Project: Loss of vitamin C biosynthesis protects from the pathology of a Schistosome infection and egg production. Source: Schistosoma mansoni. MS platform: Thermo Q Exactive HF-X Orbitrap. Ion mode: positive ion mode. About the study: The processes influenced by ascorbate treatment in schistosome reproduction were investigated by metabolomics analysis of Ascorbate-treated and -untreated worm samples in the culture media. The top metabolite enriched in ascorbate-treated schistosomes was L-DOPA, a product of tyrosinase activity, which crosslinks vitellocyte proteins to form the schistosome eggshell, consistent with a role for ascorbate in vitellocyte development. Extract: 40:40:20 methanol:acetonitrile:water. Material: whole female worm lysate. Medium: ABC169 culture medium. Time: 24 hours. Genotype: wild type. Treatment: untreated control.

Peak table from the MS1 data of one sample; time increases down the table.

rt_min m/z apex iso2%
2.33 125.059 1.9e5 -
2.33 101.059 1.9e5 -
2.33 300.199 1.9e5 -
2.33 223.032 1.8e5 -
2.33 98.096 1.8e5 -
2.33 170.128 1.7e5 -
2.34 251.149 2.1e5 -
2.36 166.091 3.0e5 -
2.36 159.112 1.6e5 -
2.38 118.095 1.5e6 -
2.38 294.143 7.3e5 -
2.38 89.079 2.5e5 -
2.38 121.064 2.4e5 -
2.38 179.125 2.1e5 -
2.38 119.065 2.1e5 -
2.38 215.139 2.0e5 -
2.38 77.874 1.6e5 -
2.40 96.044 4.2e5 -
2.40 118.101 2.6e5 -
2.40 246.133 2.2e5 -
2.40 81.070 2.2e5 -
2.40 117.102 1.6e5 -
2.42 820.523 2.1e5 -
2.42 283.117 1.9e5 -
2.42 81.045 1.8e5 -
2.42 763.596 1.6e5 -
2.44 744.587 4.0e5 -
2.44 155.154 2.9e5 -
2.44 194.154 2.7e5 -
2.44 805.553 2.6e5 -
2.44 638.306 2.5e5 -
2.44 247.037 2.2e5 -
2.44 724.524 2.0e5 -
2.44 87.100 1.8e5 -
2.46 104.107 1.9e6 -
2.46 788.614 1.8e6 19
2.46 734.567 1.1e6 -
2.46 258.278 1.1e6 -
2.46 123.046 3.1e5 -
2.46 502.372 2.2e5 -
2.46 164.081 2.0e5 -
2.48 130.086 1.8e6 -
2.48 313.320 8.7e5 -
2.48 746.603 5.9e5 -
2.48 125.071 2.6e5 -
2.48 123.116 2.2e5 -
2.48 526.430 1.4e5 -
2.50 74.060 4.9e5 -
2.50 706.536 4.5e5 -
2.50 191.102 2.4e5 -
2.50 899.645 1.6e5 -
2.50 158.040 1.5e5 -
2.51 814.628 2.7e5 -
2.51 736.572 1.4e5 -
2.53 74.097 2.3e6 -
2.53 165.113 3.4e5 -
2.53 117.034 1.9e5 -
2.53 540.425 1.8e5 -
2.55 118.062 2.5e6 -
2.55 230.139 1.7e6 -
2.55 166.097 4.7e5 -
2.57 235.912 3.7e5 -
2.57 103.955 3.0e5 -
2.57 445.119 1.7e5 -
2.59 165.102 2.5e6 -
2.59 161.092 1.5e6 -
2.59 755.603 5.3e5 -
2.59 704.576 4.3e5 -
2.59 354.284 3.5e5 -
2.59 781.619 3.1e5 -
2.59 310.200 2.1e5 -
2.61 729.588 6.9e5 -
2.61 252.268 6.0e5 -
2.61 676.545 4.5e5 -
2.61 296.294 3.2e5 -
2.61 330.190 2.2e5 -
2.61 727.573 2.1e5 -
2.61 785.650 1.9e5 -
2.61 687.541 1.7e5 -
2.63 286.273 5.3e5 -
2.63 250.252 4.1e5 -
2.63 757.620 3.5e5 -
2.65 242.284 2.4e6 -
2.65 120.065 1.9e6 -
2.65 703.572 1.0e6 -
2.65 639.432 7.5e5 -
2.65 608.463 7.4e5 -
2.65 673.526 7.0e5 -
2.65 428.373 6.9e5 -
2.65 264.268 6.4e5 -
2.65 206.138 6.1e5 -
2.65 114.037 5.5e5 -
2.65 423.429 5.5e5 -
2.65 227.175 5.5e5 -
2.65 426.356 5.3e5 -
2.65 262.200 4.9e5 -
2.67 268.263 2.5e6 -
2.67 641.448 2.5e6 -
2.67 568.338 2.2e6 -
2.67 576.400 2.1e6 -
2.67 330.335 2.0e6 -
2.67 538.385 2.0e6 -
2.67 380.330 1.9e6 -
2.67 371.326 1.7e6 -
2.67 721.583 1.7e6 -
2.67 434.338 1.6e6 -
2.67 536.370 1.5e6 -
2.67 254.247 1.4e6 -
2.67 124.052 1.3e6 -
2.67 606.447 1.0e6 -
2.67 272.257 9.2e5 -
2.67 97.039 8.1e5 -
2.67 272.294 8.0e5 -
2.67 538.421 7.4e5 -
2.67 542.322 7.4e5 -
2.67 524.145 7.1e5 -
2.67 300.470 6.1e5 -
2.67 368.094 5.1e5 -
2.67 285.289 4.8e5 -
2.67 77.818 4.5e5 -
2.67 267.144 4.5e5 -
2.67 574.385 4.3e5 -
2.67 246.144 4.1e5 -
2.67 352.132 3.5e5 -
2.68 240.231 2.7e6 -
2.68 468.307 2.4e6 -
2.68 279.169 2.2e6 -
2.68 298.346 2.0e6 -
2.68 245.185 1.6e6 -
2.68 118.122 1.6e6 -
2.68 310.138 1.6e6 -
2.68 534.293 1.6e6 -
2.68 506.360 1.4e6 -
2.68 562.326 1.3e6 -
2.68 149.074 1.3e6 -
2.68 675.541 1.2e6 -
2.68 494.359 1.2e6 -
2.68 125.071 1.1e6 -
2.68 302.304 1.0e6 -
2.68 408.322 1.0e6 -
2.68 176.128 9.2e5 -
2.68 119.060 8.7e5 -
2.68 580.431 8.3e5 -
2.68 136.075 7.5e5 -
2.68 263.142 6.9e5 -
2.68 377.202 6.8e5 -
2.68 707.426 6.7e5 -
2.68 226.179 6.6e5 -
2.68 496.132 6.3e5 -
2.68 279.090 5.6e5 -
2.68 218.174 5.3e5 -
2.68 77.806 4.0e5 -
2.68 560.310 3.7e5 -
2.68 300.472 3.6e5 -
2.68 84.044 3.5e5 -
2.70 328.138 2.4e6 -
2.70 188.128 2.0e6 -
2.70 130.086 2.0e6 -
2.70 147.076 1.9e6 -
2.70 480.307 1.4e6 -
2.70 452.312 1.3e6 -
2.70 245.091 1.3e6 -
2.70 225.380 1.1e6 -
2.70 148.096 1.0e6 -
2.70 530.322 9.2e5 -
2.70 502.291 8.9e5 -
2.70 627.532 7.6e5 -
2.70 506.323 7.5e5 -
2.70 468.344 7.4e5 -
2.70 94.065 7.0e5 -
2.70 735.457 4.6e5 -
2.70 118.038 4.5e5 -
2.70 77.841 2.9e5 -
2.70 77.864 2.6e5 -
2.72 454.291 2.3e6 -
2.72 298.096 1.9e6 -
2.72 104.070 1.0e6 -
2.72 504.305 5.1e5 -
2.74 118.092 8.0e5 -
2.74 367.160 7.6e5 -
2.74 136.061 7.4e5 -
2.74 598.267 5.6e5 -
2.74 840.572 4.8e5 -
2.74 440.312 4.1e5 -
2.74 780.551 3.8e5 -
2.74 204.122 2.3e5 -
2.76 237.125 3.8e5 -
2.76 205.118 3.7e5 -
2.78 214.090 6.5e5 -
2.78 110.071 6.4e5 -
2.78 124.039 4.2e5 -
2.78 200.200 4.1e5 -
2.78 759.570 3.5e5 -
2.80 236.115 7.5e5 -
2.80 235.052 5.7e5 -
2.80 81.045 2.5e5 -
2.82 352.197 9.4e5 -
2.82 208.169 2.4e5 -
2.82 77.818 2.3e5 -
2.84 171.112 8.4e5 -
